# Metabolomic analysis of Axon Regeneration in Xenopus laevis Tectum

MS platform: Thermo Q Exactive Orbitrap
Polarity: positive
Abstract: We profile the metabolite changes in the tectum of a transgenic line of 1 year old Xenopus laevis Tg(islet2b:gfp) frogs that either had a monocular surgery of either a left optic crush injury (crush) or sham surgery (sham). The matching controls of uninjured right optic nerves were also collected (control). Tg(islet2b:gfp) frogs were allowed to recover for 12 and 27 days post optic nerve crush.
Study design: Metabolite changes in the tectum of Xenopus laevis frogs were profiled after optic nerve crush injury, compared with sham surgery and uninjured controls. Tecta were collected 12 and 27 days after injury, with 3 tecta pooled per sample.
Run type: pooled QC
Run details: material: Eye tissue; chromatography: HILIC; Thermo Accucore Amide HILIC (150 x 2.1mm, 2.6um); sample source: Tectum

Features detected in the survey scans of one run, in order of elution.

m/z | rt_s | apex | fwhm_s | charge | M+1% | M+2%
520.331 | 24 | 7.1e5 | 5 | - | - | -
119.118 | 24 | 7.1e5 | 5 | - | - | -
434.265 | 24 | 7.0e5 | 5 | - | - | -
374.340 | 24 | 7.0e5 | 5 | - | - | -
465.260 | 24 | 6.9e5 | 8 | - | - | -
127.123 | 24 | 6.9e5 | 9 | - | - | -
720.353 | 24 | 6.8e5 | 9 | - | - | -
752.512 | 24 | 6.8e5 | 7 | - | - | -
625.390 | 24 | 6.7e5 | 5 | - | - | -
212.148 | 24 | 6.6e5 | 5 | - | - | -
615.325 | 24 | 6.3e5 | 6 | - | - | -
195.122 | 24 | 6.3e5 | 7 | - | - | -
425.285 | 24 | 6.2e5 | 4 | - | - | -
296.242 | 24 | 6.0e5 | 5 | - | - | -
258.278 | 24 | 5.9e5 | 7 | - | - | -
208.117 | 24 | 5.9e5 | 5 | - | - | -
97.076 | 24 | 5.7e5 | 7 | - | - | -
529.270 | 24 | 5.6e5 | 9 | - | - | -
146.980 | 24 | 5.6e5 | 6 | - | - | -
560.413 | 24 | 5.4e5 | 5 | - | - | -
271.273 | 24 | 5.3e5 | 9 | - | - | -
481.260 | 24 | 5.3e5 | 5 | - | - | -
123.079 | 24 | 5.2e5 | 6 | - | - | -
132.003 | 24 | 5.1e5 | 5 | - | - | -
387.086 | 24 | 5.1e5 | 5 | - | - | -
703.376 | 24 | 5.0e5 | 8 | - | - | -
239.148 | 24 | 4.9e5 | 5 | - | - | -
507.326 | 24 | 4.8e5 | 8 | - | - | -
268.211 | 24 | 4.5e5 | 9 | - | - | -
400.304 | 24 | 4.5e5 | 7 | - | - | -
81.988 | 24 | 4.3e5 | 7 | - | - | -
158.153 | 24 | 4.2e5 | 7 | - | - | -
462.296 | 24 | 4.2e5 | 7 | - | - | -
669.416 | 24 | 4.2e5 | 6 | - | - | -
100.112 | 24 | 4.1e5 | 5 | - | - | -
336.273 | 24 | 4.1e5 | 5 | - | - | -
564.356 | 24 | 4.0e5 | 5 | - | - | -
299.305 | 24 | 3.7e5 | 6 | - | - | -
659.350 | 24 | 3.7e5 | 6 | - | - | -
173.078 | 24 | 3.7e5 | 5 | - | - | -
276.268 | 24 | 3.7e5 | 7 | - | - | -
251.184 | 24 | 3.6e5 | 7 | - | - | -
416.284 | 24 | 3.6e5 | 5 | - | - | -
94.065 | 24 | 3.5e5 | 7 | - | - | -
550.348 | 24 | 3.5e5 | 5 | - | - | -
87.716 | 24 | 3.5e5 | 3 | - | - | -
312.361 | 24 | 3.3e5 | 6 | - | - | -
474.290 | 24 | 3.2e5 | 5 | - | - | -
482.403 | 24 | 3.0e5 | 7 | - | - | -
87.715 | 24 | 2.9e5 | 7 | - | - | -
830.499 | 24 | 2.8e5 | 5 | - | - | -
556.440 | 24 | 2.8e5 | 7 | - | - | -
280.190 | 24 | 2.7e5 | 9 | - | - | -
120.081 | 24 | 2.7e5 | 12 | - | - | -
87.714 | 24 | 2.4e5 | 5 | - | - | -
594.374 | 24 | 2.4e5 | 8 | - | - | -
508.319 | 24 | 2.3e5 | 9 | - | - | -
87.712 | 24 | 2.2e5 | 4 | - | - | -
169.169 | 24 | 2.2e5 | 5 | - | - | -
604.440 | 24 | 1.8e5 | 12 | - | - | -
67.818 | 24 | 1.5e5 | 7 | - | - | -
87.719 | 25 | 1.9e5 | 3 | - | - | -
453.208 | 30 | 1.7e5 | 5 | - | - | -
576.409 | 31 | 1.5e6 | 4 | - | - | -
344.227 | 31 | 1.5e6 | 4 | - | - | -
360.361 | 31 | 1.5e6 | 4 | 1 | 30 | -
532.382 | 31 | 1.5e6 | 4 | 1 | 25 | -
300.201 | 31 | 1.4e6 | 4 | - | - | -
113.107 | 31 | 1.4e6 | 4 | 1 | 4 | -
566.343 | 31 | 1.4e6 | 4 | 1 | 29 | 5
139.123 | 31 | 1.4e6 | 4 | - | - | -
610.369 | 31 | 1.3e6 | 4 | 1 | 34 | 32
388.253 | 31 | 1.3e6 | 4 | 1 | 16 | -
353.144 | 31 | 1.1e6 | 4 | 1 | 28 | -
233.200 | 31 | 9.9e5 | 4 | 1 | 17 | -
432.279 | 31 | 9.9e5 | 4 | 1 | 18 | -
318.291 | 31 | 9.6e5 | 4 | 1 | 21 | 36
263.088 | 31 | 9.4e5 | 4 | 1 | 20 | -
300.325 | 31 | 9.4e5 | 4 | - | - | -
620.435 | 31 | 9.3e5 | 4 | 1 | 48 | -
522.317 | 31 | 9.2e5 | 4 | 1 | 27 | 25
324.150 | 31 | 9.1e5 | 4 | - | - | -
654.395 | 31 | 9.0e5 | 4 | 1 | 34 | 37
256.174 | 31 | 7.9e5 | 4 | - | - | -
488.356 | 31 | 7.8e5 | 4 | 1 | 45 | -
125.107 | 31 | 7.8e5 | 4 | - | - | -
196.205 | 31 | 7.2e5 | 4 | 1 | 13 | -
217.104 | 31 | 7.0e5 | 4 | - | - | -
79.990 | 31 | 7.0e5 | 4 | - | - | -
664.461 | 31 | 6.7e5 | 4 | 1 | 36 | -
305.156 | 31 | 6.6e5 | 4 | - | - | -
261.130 | 31 | 6.5e5 | 4 | - | - | -
102.128 | 31 | 6.3e5 | 4 | - | - | -
698.422 | 31 | 6.3e5 | 4 | 1 | 30 | 39
273.166 | 31 | 6.0e5 | 4 | - | - | -
349.182 | 31 | 6.0e5 | 4 | - | - | -
182.190 | 31 | 5.8e5 | 4 | - | - | -
444.330 | 31 | 5.8e5 | 4 | 1 | 27 | -
476.305 | 31 | 5.3e5 | 4 | - | - | -
478.291 | 31 | 4.7e5 | 4 | 1 | 25 | -
346.309 | 31 | 4.2e5 | 4 | 1 | 31 | -
328.232 | 31 | 4.1e5 | 4 | - | - | -
228.268 | 31 | 4.0e5 | 4 | 1 | 16 | -
393.208 | 31 | 4.0e5 | 4 | - | - | -
111.092 | 31 | 3.9e5 | 4 | - | - | -
240.180 | 31 | 3.7e5 | 4 | - | - | -
277.113 | 31 | 3.6e5 | 4 | 1 | 21 | -
326.377 | 31 | 3.6e5 | 4 | - | - | -
708.487 | 31 | 3.5e5 | 4 | - | - | -
742.448 | 31 | 3.5e5 | 4 | 1 | 33 | -
141.138 | 31 | 3.4e5 | 4 | - | - | -
313.197 | 31 | 3.3e5 | 4 | - | - | -
520.331 | 31 | 3.1e5 | 4 | - | - | -
100.112 | 31 | 3.0e5 | 4 | - | - | -
215.125 | 31 | 2.8e5 | 4 | - | - | -
318.278 | 31 | 2.8e5 | 4 | - | - | -
118.123 | 31 | 2.8e5 | 4 | - | - | -
212.149 | 31 | 2.8e5 | 4 | - | - | -
493.312 | 31 | 2.7e5 | 4 | - | - | -
537.338 | 31 | 2.6e5 | 4 | - | - | -
132.003 | 31 | 2.6e5 | 4 | - | - | -
437.234 | 31 | 2.6e5 | 4 | - | - | -
527.273 | 31 | 2.5e5 | 4 | - | - | -
365.156 | 31 | 2.4e5 | 4 | - | - | -
331.208 | 31 | 2.4e5 | 4 | - | - | -
368.424 | 31 | 2.3e5 | 4 | - | - | -
95.061 | 31 | 2.3e5 | 4 | - | - | -
326.253 | 31 | 2.2e5 | 5 | - | - | -
114.128 | 31 | 2.2e5 | 4 | - | - | -
483.246 | 31 | 2.2e5 | 4 | - | - | -
296.242 | 31 | 2.1e5 | 4 | - | - | -
71.082 | 31 | 2.1e5 | 4 | - | - | -
313.320 | 31 | 2.0e5 | 4 | - | - | -
270.314 | 31 | 1.9e5 | 4 | - | - | -
752.513 | 31 | 1.9e5 | 4 | - | - | -
132.102 | 31 | 1.9e5 | 3 | - | - | -
270.278 | 31 | 1.9e5 | 4 | - | - | -
314.304 | 31 | 1.8e5 | 4 | - | - | -
416.284 | 31 | 1.8e5 | 4 | - | - | -
144.982 | 31 | 1.7e5 | 4 | - | - | -
233.078 | 31 | 1.7e5 | 4 | - | - | -
338.260 | 31 | 1.7e5 | 4 | - | - | -
481.260 | 31 | 1.7e5 | 4 | - | - | -
296.294 | 31 | 1.6e5 | 6 | - | - | -
283.318 | 31 | 1.6e5 | 4 | - | - | -
405.260 | 31 | 1.6e5 | 4 | - | - | -
312.361 | 31 | 1.6e5 | 4 | - | - | -
509.286 | 31 | 1.6e5 | 4 | - | - | -
146.018 | 31 | 1.6e5 | 4 | - | - | -
158.153 | 31 | 1.5e5 | 4 | - | - | -
371.091 | 31 | 1.5e5 | 4 | - | - | -
321.130 | 31 | 1.5e5 | 4 | - | - | -
449.286 | 31 | 1.5e5 | 4 | - | - | -
573.409 | 31 | 1.5e5 | 8 | - | - | -
434.265 | 31 | 1.4e5 | 4 | - | - | -
106.086 | 31 | 1.4e5 | 4 | - | - | -
250.200 | 31 | 1.4e5 | 6 | - | - | -
87.717 | 31 | 1.3e5 | 5 | - | - | -
564.357 | 31 | 1.3e5 | 4 | - | - | -
268.211 | 31 | 1.3e5 | 4 | - | - | -
196.205 | 36 | 7.0e5 | 4 | - | - | -
69.045 | 36 | 6.2e5 | 4 | - | - | -
100.112 | 36 | 4.9e5 | 4 | - | - | -
81.045 | 36 | 4.8e5 | 4 | - | - | -
87.100 | 36 | 4.7e5 | 5 | - | - | -
95.061 | 36 | 4.5e5 | 5 | - | - | -
520.331 | 36 | 3.5e5 | 4 | - | - | -
372.258 | 36 | 3.4e5 | 4 | - | - | -
313.320 | 36 | 2.9e5 | 4 | - | - | -
208.117 | 36 | 2.7e5 | 4 | - | - | -
104.105 | 36 | 2.1e5 | 4 | - | - | -
97.076 | 36 | 2.1e5 | 4 | - | - | -
94.065 | 36 | 1.9e5 | 5 | - | - | -
460.310 | 36 | 1.6e5 | 4 | - | - | -
106.086 | 36 | 1.4e5 | 5 | - | - | -
74.072 | 36 | 1.4e5 | 4 | - | - | -
479.295 | 36 | 1.4e5 | 4 | - | - | -
105.104 | 36 | 1.3e5 | 5 | - | - | -
87.092 | 38 | 7.9e5 | 3 | - | - | -
121.016 | 38 | 4.0e5 | 4 | - | - | -
366.291 | 40 | 1.7e6 | 4 | 1 | 23 | 25
581.364 | 40 | 1.7e6 | 4 | 1 | 30 | -
476.305 | 40 | 1.6e6 | 4 | 1 | 21 | -
330.314 | 40 | 1.6e6 | 4 | - | - | -
91.054 | 40 | 1.6e6 | 4 | - | - | -
338.259 | 40 | 1.6e6 | 4 | - | - | -
270.314 | 40 | 1.6e6 | 4 | - | - | -
158.153 | 40 | 1.6e6 | 4 | - | - | -
571.298 | 40 | 1.5e6 | 4 | 1 | 34 | 43
146.980 | 40 | 1.5e6 | 4 | - | - | -
254.283 | 40 | 1.5e6 | 4 | - | - | -
313.320 | 40 | 1.5e6 | 4 | 1 | 22 | -
708.486 | 40 | 1.5e6 | 4 | 1 | 37 | -
497.234 | 40 | 1.5e6 | 4 | - | - | -
215.125 | 40 | 1.5e6 | 4 | - | - | -
615.325 | 40 | 1.4e6 | 4 | 1 | 27 | 30
127.123 | 40 | 1.4e6 | 4 | - | - | -
233.078 | 40 | 1.4e6 | 4 | - | - | -
172.169 | 40 | 1.4e6 | 4 | - | - | -
308.242 | 40 | 1.4e6 | 4 | - | - | -
240.180 | 40 | 1.4e6 | 4 | - | - | -
312.361 | 40 | 1.4e6 | 4 | - | - | -
478.291 | 40 | 1.4e6 | 4 | 1 | 29 | 35
122.096 | 40 | 1.4e6 | 4 | - | - | -
114.128 | 40 | 1.3e6 | 4 | - | - | -
160.133 | 40 | 1.3e6 | 6 | - | - | -
228.231 | 40 | 1.3e6 | 4 | - | - | -
255.156 | 40 | 1.3e6 | 4 | - | - | -
374.340 | 40 | 1.3e6 | 4 | 1 | 34 | -
763.377 | 40 | 1.2e6 | 4 | - | - | -
195.122 | 40 | 1.2e6 | 4 | - | - | -
625.390 | 40 | 1.2e6 | 4 | 1 | 41 | -
285.289 | 40 | 1.2e6 | 4 | - | - | -
129.138 | 40 | 1.2e6 | 5 | - | - | -
405.259 | 40 | 1.1e6 | 4 | - | - | -
212.148 | 40 | 1.1e6 | 4 | - | - | -
372.258 | 40 | 1.1e6 | 4 | - | - | -
742.447 | 40 | 1.1e6 | 4 | 1 | 45 | 24
144.138 | 40 | 1.1e6 | 4 | - | - | -
186.185 | 40 | 1.1e6 | 5 | - | - | -
481.260 | 40 | 1.1e6 | 4 | - | - | -
132.003 | 40 | 1.0e6 | 4 | - | - | -
121.974 | 40 | 1.0e6 | 5 | - | - | -
169.169 | 40 | 1.0e6 | 4 | - | - | -
472.361 | 40 | 1.0e6 | 4 | 1 | 31 | -
465.259 | 40 | 1.0e6 | 4 | - | - | -
659.351 | 40 | 1.0e6 | 4 | - | - | -
729.416 | 40 | 1.0e6 | 4 | - | - | -
387.086 | 40 | 1.0e6 | 4 | - | - | -
200.200 | 40 | 1.0e6 | 4 | - | - | -
272.294 | 40 | 1.0e6 | 4 | - | - | -
239.148 | 40 | 9.9e5 | 4 | - | - | -
155.154 | 40 | 9.8e5 | 4 | - | - | -
251.185 | 40 | 9.8e5 | 5 | - | - | -
342.335 | 40 | 9.8e5 | 4 | - | - | -
155.144 | 40 | 9.8e5 | 4 | - | - | -
405.052 | 40 | 9.7e5 | 4 | 1 | 33 | -
242.247 | 40 | 9.7e5 | 5 | - | - | -
258.278 | 40 | 9.4e5 | 4 | - | - | -
214.216 | 40 | 9.3e5 | 4 | - | - | -
165.138 | 40 | 9.0e5 | 5 | - | - | -
499.220 | 40 | 8.9e5 | 5 | - | - | -
520.331 | 40 | 8.8e5 | 4 | 1 | 30 | -
208.117 | 40 | 8.7e5 | 4 | - | - | -
71.082 | 40 | 8.7e5 | 4 | - | - | -
100.112 | 40 | 8.6e5 | 4 | - | - | -
271.273 | 40 | 8.5e5 | 4 | - | - | -
439.220 | 40 | 8.3e5 | 4 | - | - | -
299.305 | 40 | 8.2e5 | 4 | - | - | -
703.377 | 40 | 8.0e5 | 5 | - | - | -
495.088 | 40 | 7.9e5 | 4 | - | - | -
116.143 | 40 | 7.8e5 | 4 | - | - | -
150.127 | 40 | 7.8e5 | 4 | - | - | -
786.474 | 40 | 7.8e5 | 4 | 1 | 38 | -
669.416 | 40 | 7.7e5 | 4 | - | - | -
336.273 | 40 | 7.7e5 | 4 | - | - | -
301.074 | 40 | 7.5e5 | 5 | - | - | -
296.242 | 40 | 7.4e5 | 5 | - | - | -
506.323 | 40 | 7.3e5 | 4 | 1 | 41 | 41
400.304 | 40 | 7.1e5 | 4 | - | - | -
434.265 | 40 | 6.8e5 | 4 | - | - | -
421.315 | 40 | 6.6e5 | 3 | - | - | -
752.513 | 40 | 6.5e5 | 4 | 1 | 48 | -
389.249 | 40 | 6.4e5 | 4 | - | - | -
516.388 | 40 | 6.4e5 | 4 | - | - | -
564.357 | 40 | 6.2e5 | 4 | - | - | -
108.081 | 40 | 5.9e5 | 4 | - | - | -
117.102 | 40 | 5.9e5 | 5 | - | - | -
123.079 | 40 | 5.8e5 | 5 | - | - | -
479.094 | 40 | 5.7e5 | 5 | - | - | -
485.244 | 40 | 5.6e5 | 5 | - | - | -
222.169 | 40 | 5.5e5 | 4 | - | - | -
195.149 | 40 | 5.5e5 | 4 | - | - | -
585.286 | 40 | 5.4e5 | 6 | - | - | -
173.078 | 40 | 5.4e5 | 4 | - | - | -
550.348 | 40 | 5.4e5 | 5 | 1 | 50 | -
462.296 | 40 | 4.9e5 | 4 | - | - | -
525.286 | 40 | 4.9e5 | 4 | - | - | -
340.356 | 40 | 4.8e5 | 4 | - | - | -
90.977 | 40 | 4.7e5 | 7 | - | - | -
393.284 | 40 | 4.7e5 | 3 | - | - | -
174.185 | 40 | 4.6e5 | 4 | - | - | -
268.211 | 40 | 4.6e5 | 4 | - | - | -
350.165 | 40 | 4.6e5 | 6 | - | - | -
250.200 | 40 | 4.6e5 | 5 | - | - | -
291.215 | 40 | 4.6e5 | 5 | - | - | -
183.162 | 40 | 4.5e5 | 5 | - | - | -
148.096 | 40 | 4.4e5 | 6 | - | - | -
560.413 | 40 | 4.4e5 | 5 | - | - | -
747.402 | 40 | 4.4e5 | 8 | - | - | -
212.200 | 40 | 4.3e5 | 6 | - | - | -
226.951 | 40 | 4.0e5 | 5 | - | - | -
428.336 | 40 | 3.9e5 | 4 | - | - | -
391.192 | 40 | 3.9e5 | 4 | - | - | -
796.539 | 40 | 3.8e5 | 4 | - | - | -
280.190 | 40 | 3.8e5 | 6 | - | - | -
376.356 | 40 | 3.7e5 | 5 | - | - | -
416.284 | 40 | 3.7e5 | 6 | - | - | -
115.123 | 40 | 3.5e5 | 6 | - | - | -
501.218 | 40 | 3.4e5 | 4 | - | - | -
206.102 | 40 | 3.2e5 | 7 | - | - | -
421.233 | 40 | 3.2e5 | 4 | - | - | -
210.133 | 40 | 3.1e5 | 5 | - | - | -
594.374 | 40 | 3.1e5 | 5 | - | - | -
354.283 | 40 | 3.0e5 | 5 | - | - | -
140.068 | 40 | 3.0e5 | 3 | - | - | -
81.988 | 40 | 2.9e5 | 7 | - | - | -
713.442 | 40 | 2.8e5 | 4 | - | - | -
342.211 | 40 | 2.8e5 | 7 | - | - | -
474.290 | 40 | 2.8e5 | 4 | - | - | -
512.414 | 40 | 2.8e5 | 8 | - | - | -
278.232 | 40 | 2.8e5 | 6 | - | - | -
114.066 | 40 | 2.7e5 | 8 | - | - | -
334.286 | 40 | 2.7e5 | 4 | - | - | -
106.065 | 40 | 2.6e5 | 3 | - | - | -
608.382 | 40 | 2.5e5 | 5 | - | - | -
438.377 | 40 | 2.5e5 | 5 | - | - | -
570.455 | 40 | 2.5e5 | 6 | - | - | -
604.439 | 40 | 2.5e5 | 4 | - | - | -
830.500 | 40 | 2.4e5 | 4 | - | - | -
205.079 | 44 | 8.5e5 | 4 | 1 | 14 | 5
432.236 | 44 | 3.8e5 | 4 | 1 | 16 | -
453.166 | 44 | 3.4e5 | 4 | - | - | -
437.192 | 44 | 2.2e5 | 4 | - | - | -
460.267 | 44 | 1.5e5 | 4 | 1 | 33 | -
487.358 | 44 | 1.5e5 | 3 | - | - | -
459.327 | 44 | 1.4e5 | 3 | - | - | -
473.263 | 44 | 1.4e5 | 4 | - | - | -
79.990 | 51 | 1.4e6 | 4 | - | - | -
88.112 | 51 | 1.0e6 | 4 | - | - | -
421.316 | 51 | 8.7e5 | 6 | 1 | 23 | -
105.110 | 51 | 6.8e5 | 4 | - | - | -
81.045 | 51 | 2.3e5 | 4 | - | - | -
106.046 | 51 | 2.3e5 | 4 | - | - | -
95.061 | 51 | 2.2e5 | 4 | - | - | -
123.079 | 51 | 2.2e5 | 4 | - | - | -
509.286 | 51 | 1.8e5 | 6 | - | - | -
452.320 | 51 | 1.6e5 | 5 | - | - | -
708.509 | 51 | 1.6e5 | 5 | - | - | -
946.774 | 51 | 1.3e5 | 4 | 1 | 43 | -
121.016 | 51 | 1.3e5 | 5 | - | - | -
118.086 | 60 | 1.1e6 | 4 | - | - | -
153.138 | 60 | 9.9e5 | 4 | - | - | -
399.249 | 60 | 9.6e5 | 7 | - | - | -
81.045 | 60 | 8.5e5 | 4 | - | - | -
132.003 | 60 | 8.0e5 | 5 | - | - | -
479.358 | 60 | 7.7e5 | 4 | - | - | -
342.101 | 60 | 7.7e5 | 4 | - | - | -
208.117 | 60 | 7.4e5 | 5 | - | - | -
118.123 | 60 | 7.2e5 | 4 | - | - | -
132.102 | 60 | 7.0e5 | 4 | - | - | -
123.079 | 60 | 7.0e5 | 4 | - | - | -
473.263 | 60 | 6.5e5 | 7 | 1 | 28 | -
301.074 | 60 | 6.3e5 | 4 | - | - | -
659.581 | 60 | 6.3e5 | 8 | 1 | 52 | -
461.271 | 60 | 6.2e5 | 5 | - | - | -
477.342 | 60 | 5.6e5 | 4 | - | - | -
680.478 | 60 | 5.4e5 | 10 | - | - | -
116.107 | 60 | 5.3e5 | 4 | - | - | -
516.294 | 60 | 4.4e5 | 4 | 1 | 43 | -
421.231 | 60 | 4.4e5 | 4 | - | - | -
518.309 | 60 | 4.1e5 | 4 | - | - | -
302.283 | 60 | 4.1e5 | 7 | - | - | -
221.074 | 60 | 4.0e5 | 4 | - | - | -
669.416 | 60 | 3.8e5 | 4 | - | - | -
461.347 | 60 | 3.8e5 | 4 | - | - | -
457.275 | 60 | 3.7e5 | 7 | - | - | -
90.977 | 60 | 3.7e5 | 6 | - | - | -
172.169 | 60 | 3.6e5 | 4 | - | - | -
94.065 | 60 | 3.6e5 | 5 | - | - | -
867.522 | 60 | 3.4e5 | 12 | - | - | -
698.533 | 60 | 3.3e5 | 8 | 1 | 43 | -
231.126 | 60 | 3.2e5 | 7 | - | - | -
127.123 | 60 | 3.2e5 | 5 | - | - | -
155.144 | 60 | 3.1e5 | 6 | - | - | -
140.068 | 60 | 2.9e5 | 5 | - | - | -
415.210 | 60 | 2.9e5 | 6 | - | - | -
114.128 | 60 | 2.8e5 | 6 | - | - | -
391.192 | 60 | 2.5e5 | 6 | - | - | -
665.421 | 60 | 2.5e5 | 8 | - | - | -
300.123 | 60 | 2.3e5 | 6 | - | - | -
252.143 | 60 | 2.3e5 | 7 | - | - | -
169.169 | 60 | 2.2e5 | 5 | - | - | -
210.133 | 60 | 2.1e5 | 8 | - | - | -
545.244 | 60 | 2.1e5 | 6 | - | - | -
527.310 | 60 | 2.1e5 | 9 | - | - | -
790.550 | 60 | 1.9e5 | 10 | - | - | -
228.195 | 60 | 1.9e5 | 7 | - | - | -
277.082 | 60 | 1.8e5 | 5 | - | - | -
350.325 | 60 | 1.8e5 | 9 | - | - | -
156.042 | 60 | 1.8e5 | 7 | - | - | -
425.365 | 60 | 1.8e5 | 7 | - | - | -
165.048 | 60 | 1.7e5 | 9 | - | - | -
148.096 | 60 | 1.7e5 | 7 | - | - | -
529.413 | 60 | 1.7e5 | 9 | - | - | -
116.143 | 60 | 1.7e5 | 4 | - | - | -
294.278 | 60 | 1.6e5 | 3 | - | - | -
239.148 | 60 | 1.6e5 | 9 | - | - | -
202.180 | 60 | 1.6e5 | 4 | - | - | -
207.085 | 60 | 1.6e5 | 7 | - | - | -
